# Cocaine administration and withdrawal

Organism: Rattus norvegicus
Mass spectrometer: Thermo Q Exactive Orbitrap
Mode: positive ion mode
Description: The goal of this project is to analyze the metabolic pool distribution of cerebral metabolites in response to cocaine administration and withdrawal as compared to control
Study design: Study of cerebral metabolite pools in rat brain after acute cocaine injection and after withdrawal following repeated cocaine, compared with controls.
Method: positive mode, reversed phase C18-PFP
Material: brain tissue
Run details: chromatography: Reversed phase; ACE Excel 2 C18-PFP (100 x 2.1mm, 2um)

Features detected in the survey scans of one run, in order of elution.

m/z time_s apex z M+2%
665.5 343 5.8e4 - -
616.3 343 4.9e4 - -
303.3 343 4.7e4 - -
605.3 343 4.7e4 - -
298.2 343 4.7e4 - -
331.2 343 4.7e4 - -
615.1 343 4.6e4 - -
366.4 343 4.5e4 - -
875.5 343 3.9e4 - -
449.6 343 3.8e4 - -
790.2 343 3.8e4 - -
615.5 343 3.6e4 - -
504.8 343 3.5e4 - -
696.5 343 3.1e4 - -
365.3 343 3.1e4 - -
618.0 343 3.0e4 - -
516.2 343 2.8e4 - -
679.7 343 2.7e4 - -
490.5 343 2.7e4 - -
367.4 343 2.7e4 - -
263.0 343 2.5e4 - -
476.4 343 2.5e4 - -
453.4 343 2.5e4 - -
458.2 343 2.4e4 - -
550.3 343 2.4e4 - -
524.3 343 2.4e4 - -
548.1 344 7.6e4 1 -
906.0 344 4.5e4 - -
210.2 344 3.7e4 - -
281.3 344 3.4e4 - -
654.0 344 3.2e4 - -
387.3 344 3.0e4 - -
611.4 344 2.9e4 - -
553.4 344 2.9e4 - -
618.6 344 2.6e4 - -
479.5 344 2.5e4 - -
902.4 344 2.5e4 - -
104.3 344 3.7e4 - -
521.6 344 2.9e4 - -
906.9 345 2.4e4 - -
721.2 346 8.2e4 1 -
361.2 346 4.1e4 - -
370.5 346 3.7e4 - -
381.4 346 5.0e4 - -
440.1 346 4.5e4 - -
441.3 346 2.4e4 - -
308.3 346 3.7e4 - -
473.3 346 2.5e4 - -
880.4 346 2.5e4 - -
96.1 347 5.6e4 - -
300.2 347 1.1e5 - -
315.1 347 6.7e4 - -
324.2 347 3.6e4 - -
329.4 347 3.3e4 - -
607.5 347 2.9e4 - -
282.1 347 2.4e4 - -
283.0 348 4.2e4 1 -
299.6 348 3.3e4 - -
114.2 348 5.9e4 - -
330.1 348 2.7e4 - -
268.4 348 2.5e4 - -
332.1 349 6.2e4 1 -
256.2 349 2.4e4 - -
288.9 349 2.4e4 - -
886.5 350 3.0e4 - -
690.1 351 1.2e5 - -
598.5 351 6.1e4 - -
874.5 351 5.8e4 - -
671.6 351 5.1e4 - -
375.0 351 4.9e4 - -
466.3 351 3.9e4 - -
407.6 351 3.7e4 - -
409.3 351 3.5e4 - -
191.2 351 3.4e4 - -
601.4 351 3.4e4 - -
612.2 351 3.3e4 - -
613.6 351 3.2e4 - -
467.3 351 3.2e4 - -
610.3 351 3.1e4 - -
910.5 351 3.1e4 - -
611.1 351 3.1e4 - -
365.2 351 2.8e4 - -
491.8 351 2.8e4 - -
209.2 351 2.6e4 - -
881.9 351 8.0e4 1 -
377.1 351 7.6e4 - -
369.3 351 7.3e4 - -
640.1 351 6.8e4 1 -
284.4 351 5.0e4 - -
600.6 351 4.7e4 - -
888.5 351 4.4e4 - -
886.8 351 4.4e4 - -
632.5 351 4.3e4 1 -
397.3 351 4.1e4 - -
903.3 351 4.1e4 - -
408.1 351 3.9e4 - -
557.0 351 3.9e4 1 -
911.6 351 3.5e4 - -
591.4 351 3.5e4 1 -
695.6 351 3.3e4 - -
794.3 351 3.3e4 1 -
631.5 351 3.3e4 - -
681.5 351 3.1e4 - -
589.5 351 2.9e4 - -
867.4 351 2.8e4 - -
642.2 351 2.7e4 - -
586.0 351 2.5e4 - -
907.2 351 2.4e4 - -
716.2 351 2.4e4 - -
608.4 351 7.8e4 - -
815.7 351 7.7e4 1 -
903.8 351 6.0e4 1 -
408.5 351 5.0e4 - -
882.2 351 4.5e4 - -
688.0 351 4.2e4 - -
374.2 351 4.1e4 - -
881.3 351 3.7e4 - -
602.4 351 3.4e4 - -
417.4 351 3.2e4 - -
821.8 351 3.1e4 1 -
663.7 351 2.9e4 1 -
593.6 351 2.9e4 - -
892.1 351 2.6e4 - -
355.2 351 2.4e4 - -
691.2 352 7.6e4 1 28
689.5 352 4.7e4 - -
909.5 352 4.7e4 - -
809.7 352 2.6e4 - -
904.2 352 5.3e4 - -
864.6 352 3.2e4 - -
936.4 352 3.1e4 - -
714.2 352 3.0e4 - -
993.8 352 2.8e4 - -
478.9 352 2.5e4 - -
370.9 353 1.1e5 1 -
621.2 353 6.8e4 1 -
880.8 353 5.7e4 - -
609.4 353 4.7e4 - -
960.1 353 4.1e4 - -
373.0 353 3.6e4 - -
623.3 353 3.6e4 1 -
885.5 353 3.2e4 - -
930.2 353 3.1e4 1 -
618.6 353 2.9e4 - -
492.3 353 2.9e4 - -
876.6 353 4.6e4 1 -
803.1 353 4.6e4 - -
619.5 353 4.1e4 - -
965.4 353 3.9e4 - -
368.6 353 3.4e4 - -
934.4 353 3.1e4 - -
603.5 353 2.7e4 - -
909.0 353 2.5e4 - -
900.6 354 3.3e4 - -
910.8 354 2.7e4 - -
763.6 354 2.5e4 - -
393.3 354 5.4e4 - -
521.9 354 3.6e4 - -
772.0 354 2.5e4 - -
388.1 354 9.4e4 1 -
739.9 354 7.2e4 - -
359.2 354 5.1e4 - -
750.8 354 3.4e4 1 -
387.4 354 2.8e4 - -
918.7 354 2.4e4 - -
738.6 355 1.2e5 - -
375.5 355 6.3e4 - -
689.6 356 8.4e4 - -
180.2 356 7.2e4 - -
186.2 356 7.2e4 - -
665.8 356 4.0e4 - -
288.2 356 3.7e4 - -
196.0 356 3.7e4 - -
171.2 356 2.7e4 - -
165.0 357 7.9e4 - -
608.3 357 6.4e4 - -
103.2 357 3.9e4 - -
160.4 357 3.7e4 - -
909.5 357 3.6e4 - -
204.2 357 3.3e4 - -
274.4 357 3.1e4 - -
269.0 357 2.5e4 - -
282.2 357 2.5e4 - -
200.9 357 9.3e4 - -
202.0 357 3.6e4 - -
192.9 357 3.4e4 - -
451.2 357 3.3e4 - -
881.2 357 2.9e4 - -
251.2 357 2.7e4 - -
166.2 357 2.4e4 - -
882.3 358 8.1e4 1 -
479.4 358 3.1e4 - -
440.3 358 9.6e4 - -
879.8 358 6.2e4 - -
905.9 358 4.6e4 1 -
429.9 358 4.6e4 - -
490.2 358 3.4e4 - -
860.0 358 3.3e4 - -
531.6 358 3.3e4 - -
893.8 358 3.0e4 - -
